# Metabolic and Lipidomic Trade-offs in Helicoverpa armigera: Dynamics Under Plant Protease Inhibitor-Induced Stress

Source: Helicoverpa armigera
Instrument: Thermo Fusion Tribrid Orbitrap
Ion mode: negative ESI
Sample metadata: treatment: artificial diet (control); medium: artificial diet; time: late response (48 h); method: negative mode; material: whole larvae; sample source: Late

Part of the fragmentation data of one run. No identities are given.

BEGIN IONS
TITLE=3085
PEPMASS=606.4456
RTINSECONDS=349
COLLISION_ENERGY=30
148.815 13
148.823 13
148.830 32
148.839 22
148.847 18
148.854 11
293.211 12
294.215 13
588.434 19
606.445 100
END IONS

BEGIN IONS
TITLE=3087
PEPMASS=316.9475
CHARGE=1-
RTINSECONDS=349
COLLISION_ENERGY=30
112.985 100
END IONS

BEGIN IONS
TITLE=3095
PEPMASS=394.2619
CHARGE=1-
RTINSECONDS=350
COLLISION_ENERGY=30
84.029 35
99.937 39
114.848 35
130.087 78
131.091 78
145.942 100
189.932 74
231.268 36
304.020 46
END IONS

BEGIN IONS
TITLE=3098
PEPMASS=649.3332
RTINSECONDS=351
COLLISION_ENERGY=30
82.945 12
112.985 100
172.907 11
240.084 12
279.233 12
372.130 13
453.336 61
513.359 22
608.433 12
END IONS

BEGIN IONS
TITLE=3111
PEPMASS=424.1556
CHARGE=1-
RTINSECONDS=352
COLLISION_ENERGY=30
84.938 5
99.926 77
100.933 100
116.928 34
144.923 15
317.157 9
335.168 6
343.136 7
361.148 9
379.158 43
END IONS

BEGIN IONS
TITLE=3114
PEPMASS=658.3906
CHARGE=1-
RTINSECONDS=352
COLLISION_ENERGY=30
99.925 7
100.933 5
112.985 5
116.928 12
317.158 4
335.168 8
343.137 8
361.148 11
379.158 100
501.933 3
END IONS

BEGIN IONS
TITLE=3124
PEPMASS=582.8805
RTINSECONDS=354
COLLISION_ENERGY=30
140.033 4
174.956 100
242.944 70
253.268 4
279.233 5
280.236 5
297.280 17
310.930 9
436.332 6
454.341 10
END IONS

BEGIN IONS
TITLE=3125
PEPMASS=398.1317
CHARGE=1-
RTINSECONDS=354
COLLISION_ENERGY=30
91.032 13
99.925 43
103.912 46
118.900 100
119.907 21
135.902 38
155.966 12
175.890 10
362.155 47
398.132 41
END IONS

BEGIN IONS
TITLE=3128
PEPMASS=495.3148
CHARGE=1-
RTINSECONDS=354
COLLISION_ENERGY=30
78.959 4
79.586 3
83.851 3
88.564 3
98.718 4
173.489 18
201.555 4
449.079 4
495.315 100
END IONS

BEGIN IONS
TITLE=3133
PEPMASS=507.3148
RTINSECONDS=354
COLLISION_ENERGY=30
96.960 10
96.969 13
148.819 6
148.825 9
148.830 15
148.837 7
148.843 8
148.849 6
148.854 6
507.315 100
END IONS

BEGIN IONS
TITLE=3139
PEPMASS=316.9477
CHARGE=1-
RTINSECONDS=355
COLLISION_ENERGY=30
112.985 100
173.487 2
END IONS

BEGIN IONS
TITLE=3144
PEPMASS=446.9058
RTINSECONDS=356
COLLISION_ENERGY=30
146.961 5
174.956 100
242.943 9
END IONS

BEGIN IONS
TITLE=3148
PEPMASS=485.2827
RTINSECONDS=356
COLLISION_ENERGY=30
112.985 6
230.979 4
241.000 5
248.990 9
269.249 17
307.011 7
309.007 3
367.029 9
422.995 3
485.285 100
END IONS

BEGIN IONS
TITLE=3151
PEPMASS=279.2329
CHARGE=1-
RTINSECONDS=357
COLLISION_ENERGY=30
261.223 1
279.233 100
END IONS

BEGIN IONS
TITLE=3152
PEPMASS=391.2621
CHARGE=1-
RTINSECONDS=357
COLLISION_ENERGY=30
91.915 12
102.957 23
158.167 12
163.918 11
186.930 79
186.939 100
231.041 13
254.927 53
263.794 13
END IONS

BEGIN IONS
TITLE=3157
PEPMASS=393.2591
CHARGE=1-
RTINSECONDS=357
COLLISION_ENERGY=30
130.087 100
131.091 41
175.016 18
216.056 18
231.020 22
257.272 19
302.265 19
305.988 22
345.711 22
367.914 17
END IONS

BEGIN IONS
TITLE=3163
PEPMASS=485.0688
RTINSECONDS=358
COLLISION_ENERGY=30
230.978 60
240.999 51
248.988 90
269.249 94
307.010 100
309.006 75
327.017 81
367.028 74
387.035 64
406.297 56
END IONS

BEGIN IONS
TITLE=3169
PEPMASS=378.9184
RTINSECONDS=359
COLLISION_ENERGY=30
84.938 6
99.926 12
100.933 10
116.928 28
146.961 14
174.956 100
317.158 4
335.169 3
343.138 2
END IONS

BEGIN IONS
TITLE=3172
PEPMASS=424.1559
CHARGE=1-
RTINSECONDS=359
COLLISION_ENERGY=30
99.926 69
100.933 100
116.928 34
144.923 14
317.158 6
335.169 6
343.138 6
361.148 8
379.158 42
406.799 4
END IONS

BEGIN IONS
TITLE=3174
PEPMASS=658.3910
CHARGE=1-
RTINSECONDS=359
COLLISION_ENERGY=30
99.925 10
100.933 4
112.985 4
116.928 15
317.158 4
335.168 4
343.138 3
361.149 13
379.158 100
464.315 3
END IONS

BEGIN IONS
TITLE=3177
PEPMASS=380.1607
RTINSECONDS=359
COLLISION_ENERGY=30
84.938 20
85.939 10
99.926 73
100.925 18
100.933 26
101.933 10
116.928 100
117.928 57
318.160 21
380.160 60
END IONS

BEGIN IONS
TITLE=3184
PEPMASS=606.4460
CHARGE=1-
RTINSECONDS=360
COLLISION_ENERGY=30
188.942 7
210.794 6
292.200 7
293.211 14
294.216 13
296.230 8
311.223 7
381.174 7
588.433 9
606.446 100
END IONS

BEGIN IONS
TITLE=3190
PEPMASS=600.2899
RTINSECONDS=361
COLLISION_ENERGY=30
82.984 3
86.958 4
196.038 7
217.889 4
256.826 4
267.270 4
275.265 4
292.072 4
387.372 4
464.315 100
END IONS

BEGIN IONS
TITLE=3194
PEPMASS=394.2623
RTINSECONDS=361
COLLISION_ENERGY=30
130.087 32
139.928 29
145.942 100
152.886 31
212.198 33
248.745 38
316.888 31
347.986 31
END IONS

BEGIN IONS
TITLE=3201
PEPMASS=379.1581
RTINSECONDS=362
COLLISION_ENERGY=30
84.939 24
99.926 41
100.933 33
116.928 100
146.961 16
174.956 73
317.158 14
335.168 11
343.138 8
379.158 41
END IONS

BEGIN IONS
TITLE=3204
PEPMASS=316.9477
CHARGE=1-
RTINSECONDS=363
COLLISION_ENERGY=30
112.985 100
173.485 2
END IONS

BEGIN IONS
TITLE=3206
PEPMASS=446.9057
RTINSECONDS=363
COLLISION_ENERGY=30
146.961 4
174.956 100
242.944 7
379.160 2
END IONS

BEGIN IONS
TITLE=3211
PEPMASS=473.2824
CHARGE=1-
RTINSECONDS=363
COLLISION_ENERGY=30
85.091 4
280.909 4
303.908 4
356.757 4
360.862 5
369.336 4
447.476 4
473.282 100
END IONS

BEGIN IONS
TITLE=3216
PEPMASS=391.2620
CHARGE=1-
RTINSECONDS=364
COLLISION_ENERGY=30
102.957 33
112.984 10
116.139 11
186.929 69
186.939 100
247.919 11
254.926 37
273.983 12
284.291 12
319.925 12
END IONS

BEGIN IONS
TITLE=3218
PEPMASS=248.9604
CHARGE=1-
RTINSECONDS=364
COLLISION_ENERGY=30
112.985 100
173.490 5
238.979 2
END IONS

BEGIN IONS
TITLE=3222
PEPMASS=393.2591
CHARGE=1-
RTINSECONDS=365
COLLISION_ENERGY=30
104.954 49
130.087 100
175.216 45
185.874 43
260.884 49
366.389 46
END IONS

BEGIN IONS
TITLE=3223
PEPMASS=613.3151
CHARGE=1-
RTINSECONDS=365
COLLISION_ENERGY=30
107.989 57
118.936 49
319.204 56
406.853 51
409.191 100
433.721 52
433.814 56
452.007 70
534.686 62
577.206 79
END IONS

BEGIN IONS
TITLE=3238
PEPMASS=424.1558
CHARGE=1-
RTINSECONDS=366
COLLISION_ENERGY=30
99.926 76
100.934 100
116.929 30
144.923 19
335.169 6
343.137 8
361.148 11
377.654 5
379.158 32
407.258 6
END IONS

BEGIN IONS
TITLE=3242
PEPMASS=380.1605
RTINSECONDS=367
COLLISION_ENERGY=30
84.938 31
85.938 21
99.926 100
100.933 38
101.933 20
116.928 92
117.928 57
174.956 27
175.959 28
380.160 52
END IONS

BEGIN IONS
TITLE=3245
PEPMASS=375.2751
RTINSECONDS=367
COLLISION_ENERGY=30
102.957 100
112.985 21
148.814 6
148.821 10
148.827 10
148.835 19
148.843 10
148.850 8
148.857 6
148.870 5
END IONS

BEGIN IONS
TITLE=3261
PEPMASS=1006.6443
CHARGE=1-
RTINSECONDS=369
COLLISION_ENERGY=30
148.816 29
148.822 45
148.834 100
148.840 44
148.846 39
148.852 36
173.802 22
250.774 22
260.883 24
324.065 21
END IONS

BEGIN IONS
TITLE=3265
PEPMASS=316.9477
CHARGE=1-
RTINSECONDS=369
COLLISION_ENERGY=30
112.985 100
END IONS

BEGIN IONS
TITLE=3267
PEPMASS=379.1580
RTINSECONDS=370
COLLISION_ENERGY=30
84.938 12
99.926 22
100.934 19
116.928 55
146.961 22
174.956 100
317.158 9
335.169 3
361.148 4
379.159 19
END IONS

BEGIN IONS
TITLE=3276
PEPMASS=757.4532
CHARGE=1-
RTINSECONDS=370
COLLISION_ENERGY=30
277.181 100
403.249 53
437.756 33
449.366 28
451.039 28
500.727 30
583.587 29
687.422 29
687.646 29
711.449 82
END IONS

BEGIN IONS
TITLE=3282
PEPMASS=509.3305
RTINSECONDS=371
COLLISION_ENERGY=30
96.960 4
96.969 1
174.956 1
304.914 1
509.331 100
END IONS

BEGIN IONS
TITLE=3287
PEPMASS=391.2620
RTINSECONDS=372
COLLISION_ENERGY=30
100.919 14
102.956 58
186.929 79
186.939 100
207.931 16
234.981 16
254.927 54
293.116 19
347.224 16
END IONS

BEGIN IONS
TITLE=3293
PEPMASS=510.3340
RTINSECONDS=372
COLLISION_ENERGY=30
82.940 1
96.960 3
148.813 1
148.819 2
148.824 2
148.830 3
148.837 2
148.842 2
148.848 2
510.334 100
END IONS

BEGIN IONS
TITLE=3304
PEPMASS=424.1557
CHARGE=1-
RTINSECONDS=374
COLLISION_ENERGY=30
99.926 66
100.933 100
116.928 26
124.828 6
144.923 11
323.272 5
335.169 8
357.356 6
370.130 5
379.158 37
END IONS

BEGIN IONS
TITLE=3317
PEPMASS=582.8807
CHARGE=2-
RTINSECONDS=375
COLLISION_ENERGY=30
156.737 4
173.491 10
174.956 70
242.944 100
248.176 5
297.280 7
310.931 21
378.920 4
522.356 8
542.405 4
END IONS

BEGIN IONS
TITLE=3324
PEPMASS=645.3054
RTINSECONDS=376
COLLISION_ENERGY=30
114.907 5
193.876 5
304.914 12
307.029 5
406.238 5
449.537 5
452.285 4
504.524 5
509.331 100
538.253 5
END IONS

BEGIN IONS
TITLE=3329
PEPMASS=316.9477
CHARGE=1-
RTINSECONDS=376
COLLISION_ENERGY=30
112.985 100
END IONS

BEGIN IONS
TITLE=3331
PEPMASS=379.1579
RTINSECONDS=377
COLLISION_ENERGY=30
84.938 7
99.926 13
100.933 14
116.928 31
146.961 16
174.956 100
317.158 4
335.169 4
361.151 4
379.157 11
END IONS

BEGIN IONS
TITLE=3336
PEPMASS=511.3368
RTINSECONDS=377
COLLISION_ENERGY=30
86.905 3
92.966 3
102.957 59
112.985 16
140.849 3
170.944 14
180.972 4
188.994 3
238.932 19
511.332 100
END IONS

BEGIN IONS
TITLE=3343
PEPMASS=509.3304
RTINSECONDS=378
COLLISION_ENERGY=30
96.960 3
174.956 1
304.914 1
509.331 100
END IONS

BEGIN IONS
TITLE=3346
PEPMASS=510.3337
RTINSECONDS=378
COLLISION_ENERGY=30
88.933 1
96.960 4
197.225 1
203.868 1
255.099 1
272.959 1
510.334 100
END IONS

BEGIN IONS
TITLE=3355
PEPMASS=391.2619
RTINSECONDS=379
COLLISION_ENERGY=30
102.957 56
114.059 19
116.970 22
155.869 17
186.930 73
186.939 100
218.021 20
254.928 28
272.831 19
END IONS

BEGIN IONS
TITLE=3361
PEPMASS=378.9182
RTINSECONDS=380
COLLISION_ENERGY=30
116.928 4
146.961 16
174.956 100
END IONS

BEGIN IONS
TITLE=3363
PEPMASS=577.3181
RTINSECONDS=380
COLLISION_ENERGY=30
80.099 3
103.852 3
124.955 4
174.956 4
177.156 3
251.916 4
304.914 13
348.902 5
449.174 4
509.331 100
END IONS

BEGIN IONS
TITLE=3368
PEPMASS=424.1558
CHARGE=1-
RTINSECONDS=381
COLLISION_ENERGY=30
80.945 8
84.990 9
99.926 82
100.933 100
116.928 22
144.923 14
284.098 7
317.157 8
379.158 36
END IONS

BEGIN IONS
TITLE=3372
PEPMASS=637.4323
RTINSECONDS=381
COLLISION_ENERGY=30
232.165 75
246.241 76
406.084 100
433.033 84
515.808 98
END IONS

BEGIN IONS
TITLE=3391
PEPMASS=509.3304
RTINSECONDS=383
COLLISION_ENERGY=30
92.955 1
96.960 4
96.969 1
174.956 1
304.915 1
455.515 1
509.331 100
END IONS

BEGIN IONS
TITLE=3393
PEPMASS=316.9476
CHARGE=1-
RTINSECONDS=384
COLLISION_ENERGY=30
112.985 100
END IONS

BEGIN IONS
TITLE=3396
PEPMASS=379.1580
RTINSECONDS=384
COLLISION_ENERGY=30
84.938 5
99.925 9
100.933 7
116.928 20
146.961 20
174.956 100
317.159 3
337.234 2
343.137 3
379.160 6
END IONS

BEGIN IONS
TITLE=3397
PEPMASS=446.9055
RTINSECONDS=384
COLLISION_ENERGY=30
146.961 3
174.956 100
242.944 7
END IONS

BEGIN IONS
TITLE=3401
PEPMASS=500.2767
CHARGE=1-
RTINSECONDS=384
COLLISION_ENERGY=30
79.957 3
80.965 1
219.845 1
283.264 20
284.268 40
420.320 2
500.277 100
END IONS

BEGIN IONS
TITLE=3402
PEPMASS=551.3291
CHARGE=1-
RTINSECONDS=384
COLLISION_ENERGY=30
89.863 12
112.985 15
183.775 12
248.293 13
273.974 11
277.123 100
279.234 12
302.726 11
347.221 12
420.884 11
END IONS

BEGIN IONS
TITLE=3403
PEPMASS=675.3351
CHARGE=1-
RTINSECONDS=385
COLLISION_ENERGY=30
76.080 6
78.090 5
100.933 100
131.057 5
158.975 54
391.198 6
525.758 5
544.294 5
585.810 8
598.685 6
END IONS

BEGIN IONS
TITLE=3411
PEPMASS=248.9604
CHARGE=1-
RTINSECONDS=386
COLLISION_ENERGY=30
80.817 2
112.985 100
173.484 12
173.493 5
196.687 3
236.935 3
END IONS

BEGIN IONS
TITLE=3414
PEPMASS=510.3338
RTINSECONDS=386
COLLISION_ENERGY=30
96.960 4
179.008 2
279.210 2
307.112 1
317.360 2
330.228 2
409.333 2
411.075 2
510.334 100
END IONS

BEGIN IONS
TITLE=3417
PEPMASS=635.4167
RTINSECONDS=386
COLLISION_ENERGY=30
78.917 43
89.024 79
113.024 49
151.826 47
213.815 46
226.965 100
259.802 44
509.331 81
521.253 93
620.151 52
END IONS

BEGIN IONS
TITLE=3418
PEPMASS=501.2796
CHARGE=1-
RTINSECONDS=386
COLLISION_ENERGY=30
79.957 2
92.928 6
102.956 5
228.903 6
283.264 41
284.267 14
285.271 15
361.361 2
409.028 2
501.275 100
END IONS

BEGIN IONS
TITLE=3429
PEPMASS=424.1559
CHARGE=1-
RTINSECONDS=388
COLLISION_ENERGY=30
99.926 85
100.934 100
114.914 9
116.928 30
144.923 15
185.975 9
246.830 9
379.157 32
385.309 9
END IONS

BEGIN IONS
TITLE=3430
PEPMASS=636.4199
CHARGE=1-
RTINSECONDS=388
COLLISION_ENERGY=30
166.007 84
166.867 87
406.163 81
406.200 96
508.601 84
527.622 100
END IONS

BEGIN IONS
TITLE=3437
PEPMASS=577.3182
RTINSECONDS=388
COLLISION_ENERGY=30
148.808 5
148.816 8
148.824 11
148.831 22
148.840 12
148.847 10
148.855 6
219.757 5
304.914 12
509.331 100
END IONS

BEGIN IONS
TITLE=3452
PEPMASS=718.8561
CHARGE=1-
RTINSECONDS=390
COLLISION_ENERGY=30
91.960 9
113.005 10
121.000 9
139.978 9
174.956 55
187.771 12
242.943 100
310.930 14
478.851 12
576.743 13
END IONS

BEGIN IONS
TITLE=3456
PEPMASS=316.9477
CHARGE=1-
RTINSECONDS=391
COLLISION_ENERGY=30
112.985 100
END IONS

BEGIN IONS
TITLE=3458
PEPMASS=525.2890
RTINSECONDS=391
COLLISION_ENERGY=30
79.957 3
80.965 1
309.259 2
309.280 55
445.329 1
525.289 100
END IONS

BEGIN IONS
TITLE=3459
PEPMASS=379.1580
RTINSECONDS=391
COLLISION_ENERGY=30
84.938 3
99.925 6
100.933 7
116.928 17
146.961 20
174.956 100
202.884 2
212.840 2
335.169 3
379.159 8
END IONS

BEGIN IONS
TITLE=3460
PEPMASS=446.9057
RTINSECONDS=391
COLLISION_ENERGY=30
146.961 5
174.956 100
242.943 10
END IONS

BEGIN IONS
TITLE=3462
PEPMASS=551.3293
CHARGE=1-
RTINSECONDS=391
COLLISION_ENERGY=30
100.913 25
112.985 32
187.779 25
277.123 100
337.087 27
360.234 22
377.714 25
386.240 25
405.886 25
444.789 25
END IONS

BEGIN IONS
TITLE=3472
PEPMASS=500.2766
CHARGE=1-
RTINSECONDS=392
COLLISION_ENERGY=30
79.957 2
80.965 2
283.264 19
284.268 46
420.320 2
500.277 100
END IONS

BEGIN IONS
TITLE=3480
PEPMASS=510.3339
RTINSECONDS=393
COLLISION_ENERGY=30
85.876 2
119.150 2
158.953 2
183.896 2
305.191 2
510.334 100
END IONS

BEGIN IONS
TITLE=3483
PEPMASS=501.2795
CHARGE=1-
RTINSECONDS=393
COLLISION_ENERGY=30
92.928 8
102.957 12
143.886 3
166.830 3
228.903 6
283.264 49
284.268 14
285.271 15
466.351 3
501.275 100
END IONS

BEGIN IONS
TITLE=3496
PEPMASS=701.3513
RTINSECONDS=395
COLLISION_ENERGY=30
100.933 100
157.012 4
158.975 65
498.679 2
END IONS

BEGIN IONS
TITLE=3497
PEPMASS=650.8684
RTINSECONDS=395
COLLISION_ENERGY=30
77.993 7
174.956 100
242.943 98
310.931 11
END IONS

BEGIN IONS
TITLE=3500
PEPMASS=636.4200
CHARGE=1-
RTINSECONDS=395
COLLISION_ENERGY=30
123.837 82
252.715 93
260.287 91
383.955 100
421.799 82
429.309 81
END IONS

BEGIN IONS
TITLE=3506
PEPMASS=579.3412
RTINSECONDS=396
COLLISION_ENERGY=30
102.957 100
112.985 36
146.082 8
170.944 24
180.973 8
238.931 70
277.123 86
279.118 8
306.920 9
460.092 8
END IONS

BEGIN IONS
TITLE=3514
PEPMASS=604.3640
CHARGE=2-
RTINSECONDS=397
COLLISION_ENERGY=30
102.648 21
121.965 19
149.089 23
173.482 43
173.491 100
173.616 20
384.473 20
440.784 25
828.176 24
983.854 22
END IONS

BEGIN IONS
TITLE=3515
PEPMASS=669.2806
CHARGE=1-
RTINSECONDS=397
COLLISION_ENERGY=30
82.031 3
112.985 5
126.905 100
176.818 3
398.825 3
420.819 3
END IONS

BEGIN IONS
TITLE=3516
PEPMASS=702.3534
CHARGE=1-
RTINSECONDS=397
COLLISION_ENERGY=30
91.060 6
100.933 100
101.933 31
158.975 48
159.975 10
223.864 5
302.774 5
358.286 6
445.779 6
570.493 6
END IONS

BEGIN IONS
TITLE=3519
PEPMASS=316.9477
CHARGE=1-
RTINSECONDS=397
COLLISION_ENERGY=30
112.985 100
END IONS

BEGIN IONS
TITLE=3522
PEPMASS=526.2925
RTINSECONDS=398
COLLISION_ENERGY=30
115.957 5
202.075 5
214.983 5
286.009 5
309.280 16
310.283 34
407.295 5
447.004 5
505.836 5
526.292 100
END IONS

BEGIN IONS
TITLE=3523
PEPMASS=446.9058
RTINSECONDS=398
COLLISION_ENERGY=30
146.961 5
174.956 100
242.943 9
END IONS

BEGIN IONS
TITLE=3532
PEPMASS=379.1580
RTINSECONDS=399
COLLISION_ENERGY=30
84.928 2
100.933 3
116.928 11
146.961 20
174.956 100
326.307 3
337.108 3
373.071 2
379.159 2
END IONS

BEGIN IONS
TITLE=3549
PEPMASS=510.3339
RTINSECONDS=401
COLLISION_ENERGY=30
91.889 5
148.813 7
148.830 23
510.334 100
END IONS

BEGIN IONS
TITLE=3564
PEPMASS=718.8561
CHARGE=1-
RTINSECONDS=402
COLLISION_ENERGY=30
174.956 65
228.992 11
242.944 100
281.270 11
310.931 20
462.174 12
END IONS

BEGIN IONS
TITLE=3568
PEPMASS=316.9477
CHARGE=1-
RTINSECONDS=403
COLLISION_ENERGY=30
112.985 100
END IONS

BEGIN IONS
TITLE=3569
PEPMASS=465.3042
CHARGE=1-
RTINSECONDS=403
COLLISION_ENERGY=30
96.960 16
465.304 100
END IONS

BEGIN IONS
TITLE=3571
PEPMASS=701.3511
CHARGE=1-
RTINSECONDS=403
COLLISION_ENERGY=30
86.971 3
100.933 100
115.877 3
117.983 3
158.975 48
229.152 3
326.076 3
550.998 3
618.952 3
END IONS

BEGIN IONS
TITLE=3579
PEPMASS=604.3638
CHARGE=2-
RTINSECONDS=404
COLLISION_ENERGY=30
81.539 29
87.948 33
173.483 74
173.492 100
536.295 32
609.426 28
779.170 37
1077.008 30
1131.833 29
1169.005 33
END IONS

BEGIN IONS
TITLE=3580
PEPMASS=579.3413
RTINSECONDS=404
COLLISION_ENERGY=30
79.047 9
102.957 100
112.985 49
170.944 21
238.932 57
277.123 53
350.974 9
424.090 8
465.303 14
521.985 10
END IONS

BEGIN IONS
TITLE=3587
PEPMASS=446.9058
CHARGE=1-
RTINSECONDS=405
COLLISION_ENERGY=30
104.954 2
146.961 4
174.956 100
242.944 9
END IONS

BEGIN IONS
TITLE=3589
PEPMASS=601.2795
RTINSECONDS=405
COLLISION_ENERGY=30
465.304 100
533.292 4
END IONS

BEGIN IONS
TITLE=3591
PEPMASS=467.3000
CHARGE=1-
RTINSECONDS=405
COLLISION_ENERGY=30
96.960 11
98.956 9
98.964 2
117.858 1
193.811 1
232.161 1
313.036 1
358.848 1
367.888 1
467.306 100
END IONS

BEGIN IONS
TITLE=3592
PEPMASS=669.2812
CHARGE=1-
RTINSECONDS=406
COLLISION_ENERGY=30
126.905 24
465.304 100
533.290 5
END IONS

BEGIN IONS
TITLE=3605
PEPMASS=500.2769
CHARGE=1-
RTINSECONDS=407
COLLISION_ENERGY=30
79.957 3
187.097 2
207.041 2
221.042 2
283.265 25
284.268 37
311.297 3
500.277 100
END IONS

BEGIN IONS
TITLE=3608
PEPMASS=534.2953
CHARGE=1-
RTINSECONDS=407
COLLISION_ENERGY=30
96.960 6
465.303 3
466.308 100
END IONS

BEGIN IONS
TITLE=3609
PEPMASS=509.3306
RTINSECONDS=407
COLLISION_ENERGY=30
91.114 2
96.960 6
98.950 2
125.063 2
174.956 4
257.045 3
304.914 6
406.431 2
474.571 2
509.331 100
END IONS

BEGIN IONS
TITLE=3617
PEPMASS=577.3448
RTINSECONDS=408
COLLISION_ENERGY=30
107.004 9
174.956 14
217.120 15
273.036 9
277.123 100
304.915 29
465.307 22
509.333 29
END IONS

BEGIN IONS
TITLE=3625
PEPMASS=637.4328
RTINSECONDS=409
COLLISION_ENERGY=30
76.882 83
86.953 78
146.054 83
340.823 85
382.772 90
500.127 90
623.895 100
END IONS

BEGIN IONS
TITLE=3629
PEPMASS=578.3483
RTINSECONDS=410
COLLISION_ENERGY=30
88.976 17
116.078 20
148.818 58
148.834 100
256.239 21
277.123 30
278.128 40
END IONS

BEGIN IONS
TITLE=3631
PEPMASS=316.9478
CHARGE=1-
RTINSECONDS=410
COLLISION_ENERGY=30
112.985 100
END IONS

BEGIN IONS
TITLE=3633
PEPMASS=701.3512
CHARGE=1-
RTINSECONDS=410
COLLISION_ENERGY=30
100.934 100
158.975 43
193.004 9
320.386 8
382.351 8
512.378 8
551.050 9
571.685 9
601.249 8
685.715 8
END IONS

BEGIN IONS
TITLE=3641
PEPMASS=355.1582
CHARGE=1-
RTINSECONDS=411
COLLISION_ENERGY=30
84.939 20
99.926 13
100.933 25
116.928 100
225.222 2
283.174 3
293.158 12
311.168 24
337.148 4
355.158 53
END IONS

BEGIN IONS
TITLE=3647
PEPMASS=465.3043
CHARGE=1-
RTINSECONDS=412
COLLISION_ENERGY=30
96.960 16
465.304 100
END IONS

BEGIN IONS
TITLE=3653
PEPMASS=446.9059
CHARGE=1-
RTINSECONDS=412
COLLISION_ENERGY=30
146.961 5
174.956 100
242.943 9
END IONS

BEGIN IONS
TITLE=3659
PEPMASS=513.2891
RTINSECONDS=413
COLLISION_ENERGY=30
104.954 21
112.985 6
120.082 3
240.928 5
297.280 48
298.973 3
500.347 3
513.289 100
END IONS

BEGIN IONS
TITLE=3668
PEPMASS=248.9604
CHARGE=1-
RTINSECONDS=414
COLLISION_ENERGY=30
112.985 100
173.484 4
173.493 4
END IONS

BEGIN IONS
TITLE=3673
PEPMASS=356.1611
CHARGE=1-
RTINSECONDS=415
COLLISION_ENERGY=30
84.939 26
85.939 24
99.926 46
100.933 23
101.933 19
116.928 100
117.928 70
294.161 14
312.171 50
356.160 82
END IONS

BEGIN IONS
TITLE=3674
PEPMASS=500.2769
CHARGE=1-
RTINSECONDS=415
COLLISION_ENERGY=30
79.957 5
101.994 2
220.924 3
283.265 19
284.268 49
311.295 4
328.202 3
406.306 3
500.277 100
END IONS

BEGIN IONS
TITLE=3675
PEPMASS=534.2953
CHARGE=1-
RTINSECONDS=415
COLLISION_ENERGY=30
96.960 3
185.018 3
417.652 4
466.307 100
499.498 3
END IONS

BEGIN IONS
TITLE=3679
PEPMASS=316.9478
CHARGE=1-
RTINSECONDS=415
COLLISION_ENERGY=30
112.985 100
173.487 2
END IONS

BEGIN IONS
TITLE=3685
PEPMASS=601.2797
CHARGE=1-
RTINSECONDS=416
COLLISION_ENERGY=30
146.923 2
192.929 3
213.092 2
334.962 2
465.304 100
533.292 4
559.605 2
END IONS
